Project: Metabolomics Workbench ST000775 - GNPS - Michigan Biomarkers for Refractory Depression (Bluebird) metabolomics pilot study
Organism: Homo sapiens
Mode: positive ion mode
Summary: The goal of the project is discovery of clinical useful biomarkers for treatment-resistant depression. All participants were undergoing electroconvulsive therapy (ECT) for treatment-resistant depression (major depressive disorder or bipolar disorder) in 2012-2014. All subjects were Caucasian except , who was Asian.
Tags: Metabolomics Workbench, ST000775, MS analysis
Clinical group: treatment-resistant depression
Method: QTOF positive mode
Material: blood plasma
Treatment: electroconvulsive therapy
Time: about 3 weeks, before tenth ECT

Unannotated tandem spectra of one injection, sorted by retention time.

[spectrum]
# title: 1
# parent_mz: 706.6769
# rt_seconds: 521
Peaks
59.063,12  262.255,1  333.279,2  333.297,1  339.289,2  385.343,1  407.317,1  409.335,3  411.371,1  435.384,1
519.425,1  547.478,1  573.488,1  589.624,1  591.562,1  607.623,1  612.612,1  629.533,1  630.611,3  647.567,2
671.556,2  671.584,1  689.574,3  706.677,100

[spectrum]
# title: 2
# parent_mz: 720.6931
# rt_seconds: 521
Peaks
59.063,10  184.073,2  253.267,1  278.277,1  369.356,1  381.329,1  404.311,1  579.533,15  633.604,1  633.662,1
644.632,2  662.638,2  720.691,100

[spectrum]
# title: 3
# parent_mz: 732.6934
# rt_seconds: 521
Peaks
59.063,15  89.059,3  123.115,3  184.075,83  185.077,10  263.228,5  266.276,13  267.291,13  339.271,6  339.283,8
367.330,8  430.392,9  435.340,16  463.384,4  489.406,7  632.596,5  633.633,50  633.668,5  647.608,10  672.619,11
672.661,12  691.504,5  697.585,5  697.613,8  715.576,29  730.235,19  730.336,3  732.690,100

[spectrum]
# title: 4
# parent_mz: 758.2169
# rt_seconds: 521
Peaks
125.000,1  147.066,1  149.049,1  184.073,18  207.032,1  221.085,3  281.053,12  295.102,1  299.063,1  326.964,1
341.014,8  355.069,5  359.027,1  415.037,5  429.089,10  475.013,1  503.101,11  672.631,1  741.195,2  755.790,1
756.127,1  758.217,100

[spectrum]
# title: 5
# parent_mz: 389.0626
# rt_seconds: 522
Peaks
116.969,30  134.979,4  152.989,2  195.037,100  371.056,21  389.068,5

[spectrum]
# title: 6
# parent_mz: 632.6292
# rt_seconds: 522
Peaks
264.270,1  266.283,16  268.300,4  268.329,1  284.293,4  286.314,1  349.347,1  366.376,1  438.143,1  469.355,1
597.427,1  614.578,1  614.623,28  614.670,1  632.629,100

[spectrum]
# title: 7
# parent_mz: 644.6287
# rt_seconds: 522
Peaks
252.264,1  252.276,1  264.270,11  266.282,2  278.284,14  282.284,3  296.290,2  348.871,1  371.291,1  450.227,1
524.986,4  614.617,1  626.612,4  626.642,3  627.480,4  644.627,100

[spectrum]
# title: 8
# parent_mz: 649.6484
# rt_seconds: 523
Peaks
253.271,2  262.253,20  263.258,20  264.267,10  265.276,7  601.602,3  613.598,5  613.624,4  619.606,3  631.619,100

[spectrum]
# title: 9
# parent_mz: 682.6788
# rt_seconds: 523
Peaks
59.063,13  157.108,1  264.263,3  369.335,2  369.354,1  383.258,1  383.335,2  384.349,1  385.350,1  400.342,1
493.384,1  497.276,1  553.342,2  606.632,1  608.389,2  609.399,2  619.610,3  623.300,1  624.636,2  647.585,6
665.460,18  682.683,100

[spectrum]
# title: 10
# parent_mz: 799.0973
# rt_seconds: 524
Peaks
217.018,63  393.033,3  411.046,100  587.059,10  605.074,33  781.084,3  799.099,19

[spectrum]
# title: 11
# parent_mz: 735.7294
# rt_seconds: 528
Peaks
184.071,6  250.254,10  252.275,3  264.266,25  282.282,6  418.326,3  419.328,9  588.604,8  600.586,13  610.243,2
618.614,100  618.654,9  636.594,4  636.631,25  700.410,3  700.725,3  735.740,26

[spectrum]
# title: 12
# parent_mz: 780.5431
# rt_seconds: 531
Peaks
100.114,3  146.984,2  184.070,3  223.044,1  389.305,1  463.276,1  475.321,1  481.360,1  481.381,1  575.508,4
587.050,1  597.481,8  715.562,1  721.477,11  721.528,1  727.604,1  744.439,1  744.461,2  745.624,8  763.579,1
763.642,1  780.550,100

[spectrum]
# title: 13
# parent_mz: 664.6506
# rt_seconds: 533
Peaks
262.262,3  263.257,2  264.263,2  280.302,3  284.296,2  298.308,5  496.276,3  552.344,3  608.396,5  628.580,2
628.642,4  629.530,5  646.645,90  647.535,4  664.655,100

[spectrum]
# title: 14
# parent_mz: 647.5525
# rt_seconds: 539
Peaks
85.103,1  217.021,1  259.069,2  280.306,1  281.308,2  291.095,1  332.311,1  332.326,2  347.189,1  360.334,1
360.360,1  429.380,2  441.271,1  441.299,1  445.361,1  453.089,2  612.593,16  629.597,1  647.559,100

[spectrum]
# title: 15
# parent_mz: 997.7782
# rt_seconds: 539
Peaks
59.064,2  184.074,2  193.190,1  195.035,1  289.293,1  307.310,1  371.059,1  389.058,2  427.354,1  429.376,37
430.379,6  445.368,32  485.406,1  488.419,5  503.416,3  503.457,1  504.429,2  672.623,4  761.608,1  803.620,1
803.653,4  859.547,2  914.424,2  937.551,1  937.569,2  937.639,3  979.919,1  997.789,100

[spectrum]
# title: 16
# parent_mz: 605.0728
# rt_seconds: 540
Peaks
217.018,100  411.046,75  587.047,3  605.073,12

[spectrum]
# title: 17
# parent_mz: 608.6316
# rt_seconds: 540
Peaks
177.108,1  217.015,1  268.299,23  286.312,4  340.359,10  413.252,1  414.267,1  590.621,28  591.507,1  606.707,1
608.630,100

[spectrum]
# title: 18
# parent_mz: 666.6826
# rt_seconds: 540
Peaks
59.064,12  133.102,1  175.138,1  237.076,1  264.269,1  268.300,1  311.298,5  369.351,20  473.147,1  608.633,2
630.628,2  631.551,3  648.628,6  648.663,3  648.696,1  649.385,1  666.681,100

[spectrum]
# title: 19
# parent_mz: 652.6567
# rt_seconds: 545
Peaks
266.282,5  284.294,10  302.304,3  368.389,8  616.636,5  634.645,100  652.658,94

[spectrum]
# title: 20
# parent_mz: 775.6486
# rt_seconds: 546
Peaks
59.063,7  111.090,1  184.072,3  195.036,2  221.091,1  222.086,1  262.245,2  445.200,9  463.212,2  646.650,2
658.641,5  658.677,2  676.678,4  690.634,2  715.459,43  716.459,2  757.560,1  766.982,3  773.086,1  775.646,100

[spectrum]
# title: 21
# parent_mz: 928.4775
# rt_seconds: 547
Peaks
59.063,2  593.271,1  607.309,1  629.463,1  841.383,1  843.379,1  843.415,3  847.558,1  863.576,1  869.647,1
870.422,4  893.647,1  901.468,16  925.529,1  928.475,100

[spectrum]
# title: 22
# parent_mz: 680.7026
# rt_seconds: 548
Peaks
59.063,3  365.320,3  367.337,3  369.350,25  427.019,3  439.196,2  495.264,14  551.326,20  607.388,29  645.563,8
662.665,6  663.450,100  663.562,3  680.701,28

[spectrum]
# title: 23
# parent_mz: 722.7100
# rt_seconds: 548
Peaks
59.063,12  264.270,1  366.328,1  369.351,2  425.377,1  463.395,1  607.567,3  623.646,1  646.645,5  704.677,1
705.472,1  705.506,1  720.369,1  720.405,1  722.711,100

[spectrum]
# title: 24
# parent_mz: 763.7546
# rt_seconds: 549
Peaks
184.072,5  264.269,14  278.282,5  616.631,2  628.637,9  646.647,100  664.659,29  763.762,22

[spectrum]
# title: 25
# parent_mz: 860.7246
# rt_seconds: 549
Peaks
184.072,1  195.038,10  196.041,2  277.215,2  547.460,2  549.490,12  561.422,2  561.451,10  563.463,22  565.487,3
573.486,9  575.514,12  577.506,2  587.464,18  589.485,11  601.521,5  615.491,6  615.532,2  648.649,1  761.580,1
795.556,2  800.436,6  802.699,2  825.698,2  825.732,1  843.704,22  843.738,5  860.725,100

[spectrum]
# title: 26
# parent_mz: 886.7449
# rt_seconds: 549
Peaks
277.218,1  573.490,6  575.500,4  575.547,1  587.472,12  589.482,37  591.502,6  599.505,15  601.517,10  613.481,6
615.497,4  851.692,1  851.716,2  869.717,15  883.892,1  886.743,100

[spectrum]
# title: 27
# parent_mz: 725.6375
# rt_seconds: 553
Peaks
59.063,17  123.117,1  195.031,1  195.045,1  335.120,1  383.322,1  531.274,3  542.485,8  584.499,1  665.347,1
665.512,2  665.638,1  666.466,2  666.488,1  690.626,2  708.521,2  725.631,100

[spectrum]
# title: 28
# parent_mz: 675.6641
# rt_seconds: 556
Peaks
281.284,2  360.350,38  638.577,4  640.622,100  641.690,5  641.923,2  642.067,5  642.283,11  642.480,5  642.668,5
658.635,5  675.660,7

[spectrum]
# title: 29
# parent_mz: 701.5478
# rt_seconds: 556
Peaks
184.080,1  195.033,1  281.285,2  300.290,1  315.183,1  333.204,2  360.353,12  368.342,1  369.357,1  370.361,1
371.083,1  399.467,1  421.299,2  538.491,1  603.521,2  638.553,1  640.621,25  640.661,1  643.159,1  645.108,1
666.589,1  683.520,2  683.533,1  683.559,2  701.544,100

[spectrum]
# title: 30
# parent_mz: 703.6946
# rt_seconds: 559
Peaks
184.073,28  195.039,3  343.254,4  360.351,1  383.324,2  449.277,2  509.303,9  640.646,2  645.623,2  680.621,62
685.535,4  686.522,2  701.316,3  703.698,100

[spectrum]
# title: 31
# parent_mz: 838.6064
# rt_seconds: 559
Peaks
419.244,11  543.435,5  565.481,4  680.629,3  761.502,2  778.583,100  838.616,54

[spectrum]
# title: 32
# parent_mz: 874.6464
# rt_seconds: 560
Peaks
195.036,3  217.018,53  680.617,100  874.647,79

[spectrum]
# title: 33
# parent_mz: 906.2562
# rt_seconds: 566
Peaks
59.064,1  184.078,1  207.033,1  221.084,3  266.996,1  281.050,4  295.104,1  326.965,1  341.019,6  355.070,12
369.121,1  415.027,2  429.092,18  489.058,1  503.092,1  503.107,1  651.154,1  889.256,1  906.255,100

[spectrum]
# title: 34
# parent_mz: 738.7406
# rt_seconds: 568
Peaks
59.064,17  179.000,9  180.999,20  295.227,8  363.320,26  381.317,34  433.280,24  439.373,24  439.391,14  451.279,10
451.296,7  465.374,37  467.412,51  493.420,19  495.441,36  521.451,16  535.464,11  549.470,9  579.531,37  580.543,37
610.883,9  651.658,26  680.646,9  685.577,18  703.559,100  703.658,18  721.574,9  721.606,22

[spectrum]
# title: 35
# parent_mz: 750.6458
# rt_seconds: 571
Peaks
59.064,1  88.077,5  295.229,3  369.352,2  451.360,3  453.394,7  463.384,2  465.387,3  477.383,2  477.403,4
479.414,6  491.407,1  491.425,1  493.425,5  505.429,4  507.445,3  521.451,2  522.533,2  549.493,11  561.470,2
563.490,3  575.503,5  607.405,3  651.675,5  651.688,2  715.608,3  732.751,2  750.643,100

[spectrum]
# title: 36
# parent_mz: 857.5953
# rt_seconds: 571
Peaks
59.062,8  116.969,4  195.035,71  663.596,2  737.436,1  758.594,3  762.510,20  773.537,2  774.523,7  774.552,5
792.553,17  795.407,2  797.453,14  797.487,4  822.583,3  840.672,3  857.601,100

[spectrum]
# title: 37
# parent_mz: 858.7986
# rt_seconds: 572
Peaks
195.036,6  313.271,2  545.453,2  547.470,100  549.485,94  571.470,2  573.482,5  575.499,33  585.449,4  587.458,3
613.490,3  763.504,2  823.677,6  841.684,43

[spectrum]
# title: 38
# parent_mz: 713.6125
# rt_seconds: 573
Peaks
59.062,8  127.106,2  239.240,3  411.342,12  411.361,5  412.340,11  412.360,26  439.377,79  440.379,100  467.408,28
468.414,49  468.454,3  495.432,10  495.447,8  496.446,44  523.476,12  524.478,47  551.510,16  551.524,8  552.500,42
552.523,15  579.537,8  580.527,7  580.548,12

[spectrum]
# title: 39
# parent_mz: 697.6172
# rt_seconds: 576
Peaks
59.063,10  227.203,1  369.352,2  370.356,2  382.365,1  397.834,2  501.280,2  580.519,5  580.544,3  582.540,27
582.588,1  680.499,3  697.623,100

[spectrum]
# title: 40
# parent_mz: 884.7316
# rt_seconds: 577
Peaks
573.485,55  575.501,100  587.465,2  601.515,5  611.465,4  849.690,3  867.703,28  884.729,99

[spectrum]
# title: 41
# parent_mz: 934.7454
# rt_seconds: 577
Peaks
337.271,2  339.291,3  589.500,1  599.497,1  613.478,4  615.492,2  621.492,2  623.498,39  625.515,16  647.500,2
770.628,1  917.717,12  934.747,100

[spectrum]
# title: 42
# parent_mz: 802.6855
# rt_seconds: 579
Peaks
184.073,2  264.269,6  502.497,5  503.390,2  503.417,4  505.420,8  507.453,3  517.429,1  519.424,1  520.504,2
520.526,1  522.524,9  531.439,2  538.515,1  540.530,5  543.433,2  545.447,2  545.475,1  559.464,2  561.497,1
573.483,4  587.506,1  601.517,22  744.587,1  784.585,1  784.751,32  785.655,2  802.685,100

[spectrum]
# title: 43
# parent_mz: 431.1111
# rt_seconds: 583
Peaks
116.968,19  134.978,3  152.987,2  195.036,76  237.083,100  431.114,5

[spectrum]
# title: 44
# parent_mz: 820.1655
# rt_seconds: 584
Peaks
515.716,30  516.711,27  519.420,7  520.444,12  521.447,16  522.442,19  523.447,6  524.454,9  546.451,8  547.438,7
547.488,5  572.474,9  573.456,6  576.508,5  601.520,6  602.510,12  603.515,5  604.523,6  611.881,11  611.902,6
612.865,17  612.898,15  613.871,6  802.693,18  802.742,7  802.774,12  802.824,6  820.163,100

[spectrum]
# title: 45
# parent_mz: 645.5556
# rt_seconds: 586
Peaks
67.057,2  157.101,3  195.037,4  197.136,2  211.147,5  213.175,2  239.172,3  271.237,5  363.302,5  364.170,2
365.321,100  369.343,6  451.328,5  526.219,3  628.466,3  645.563,67

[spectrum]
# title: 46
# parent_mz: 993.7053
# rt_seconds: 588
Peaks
116.967,7  134.981,3  195.036,100  199.148,2  333.195,4  597.488,13  605.094,2  621.470,2  621.490,9  623.481,4
647.486,8  647.509,10  648.512,6  648.542,6  674.513,10  757.603,6  799.631,3  823.678,6  843.706,6  847.678,15
848.675,17  976.719,5  976.745,11  990.500,5

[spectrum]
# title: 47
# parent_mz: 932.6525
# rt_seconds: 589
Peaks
586.437,3  847.675,95  850.665,2  874.700,18  888.683,3  915.769,2  932.651,100

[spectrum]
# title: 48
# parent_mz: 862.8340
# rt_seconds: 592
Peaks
88.077,4  547.470,8  549.485,9  563.477,2  575.501,100  577.512,7  589.472,2  601.522,5  603.533,30  845.719,5

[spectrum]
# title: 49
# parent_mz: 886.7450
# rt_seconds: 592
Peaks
313.272,2  551.503,2  573.484,2  575.501,77  577.517,59  599.498,5  601.517,2  603.531,2  613.484,5  851.724,2
869.716,28  873.686,4  886.744,100

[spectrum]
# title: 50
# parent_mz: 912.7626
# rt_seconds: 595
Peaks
339.290,2  575.497,3  577.515,7  599.497,5  601.517,60  603.531,45  613.479,5  615.493,2  625.515,4  877.721,2
895.732,21  899.700,5  912.760,100

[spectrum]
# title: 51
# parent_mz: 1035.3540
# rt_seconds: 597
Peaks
59.063,9  116.972,1  134.980,1  195.039,11  196.029,1  197.046,1  235.069,1  573.469,2  670.484,2  797.639,2
798.642,1  823.703,1  841.648,6  873.677,3  873.723,2  874.685,2  874.705,1  874.731,2  949.701,5  950.718,13
950.750,1  950.763,2  975.346,1  975.666,18  975.720,9  976.672,12  976.733,1  1035.353,100
